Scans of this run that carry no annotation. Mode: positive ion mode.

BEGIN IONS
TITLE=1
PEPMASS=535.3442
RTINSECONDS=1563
109.090 147
116.083 166
133.086 275
158.084 161
216.130 182
337.952 180
498.826 174
518.315 272
521.019 174
535.341 999
END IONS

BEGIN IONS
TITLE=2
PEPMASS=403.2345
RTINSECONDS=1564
189.074 301
340.050 270
343.134 260
345.229 336
350.816 311
362.116 311
379.088 311
380.238 326
389.884 280
403.238 999
END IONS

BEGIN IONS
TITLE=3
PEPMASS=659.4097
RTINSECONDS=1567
110.986 405
238.145 396
271.185 438
288.173 446
461.304 454
504.419 578
613.098 520
639.324 479
657.399 479
659.404 999
END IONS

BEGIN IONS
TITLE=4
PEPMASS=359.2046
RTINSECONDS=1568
233.901 397
273.335 386
305.892 369
306.160 307
322.070 358
329.904 363
334.405 380
337.393 329
357.149 375
359.208 999
END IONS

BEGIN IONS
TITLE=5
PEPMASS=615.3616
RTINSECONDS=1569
219.158 319
238.129 331
250.174 337
264.269 343
291.087 355
322.209 307
368.874 325
553.793 301
581.239 337
615.363 999
END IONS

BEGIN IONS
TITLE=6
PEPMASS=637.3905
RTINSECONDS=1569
137.979 307
222.147 319
304.163 397
393.444 343
578.840 325
608.409 319
619.084 325
619.683 379
635.397 999
637.382 530
END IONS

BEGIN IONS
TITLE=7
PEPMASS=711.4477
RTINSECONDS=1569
177.113 399
255.152 305
303.172 269
586.360 274
624.196 357
681.423 321
681.959 269
687.406 290
709.425 543
711.456 999
END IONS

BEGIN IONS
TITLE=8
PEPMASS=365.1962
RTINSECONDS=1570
135.003 407
171.149 317
206.100 310
219.152 331
225.097 331
253.143 372
270.809 324
294.913 310
362.891 351
365.193 999
END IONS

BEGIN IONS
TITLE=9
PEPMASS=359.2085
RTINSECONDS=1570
143.116 885
158.925 819
175.097 737
240.137 754
249.961 852
299.909 950
303.061 803
313.877 901
328.892 786
357.220 999
END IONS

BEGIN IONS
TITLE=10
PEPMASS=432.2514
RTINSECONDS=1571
204.101 181
217.032 188
319.172 229
340.259 188
378.186 198
400.867 229
411.230 178
411.728 178
412.310 202
432.254 999
END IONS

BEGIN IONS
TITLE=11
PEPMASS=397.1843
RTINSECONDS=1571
156.081 141
203.069 161
296.133 141
319.189 141
333.675 136
339.218 185
345.196 143
354.877 143
357.394 148
397.183 999
END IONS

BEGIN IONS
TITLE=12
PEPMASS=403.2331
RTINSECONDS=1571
100.079 284
173.085 342
254.924 348
290.897 290
323.221 329
345.225 374
359.102 361
362.100 297
401.235 290
403.231 999
END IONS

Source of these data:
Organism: Mus musculus
Instrument: maXis
Run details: material: serum
Dataset: Autism MIA mouse model 20140808
Repository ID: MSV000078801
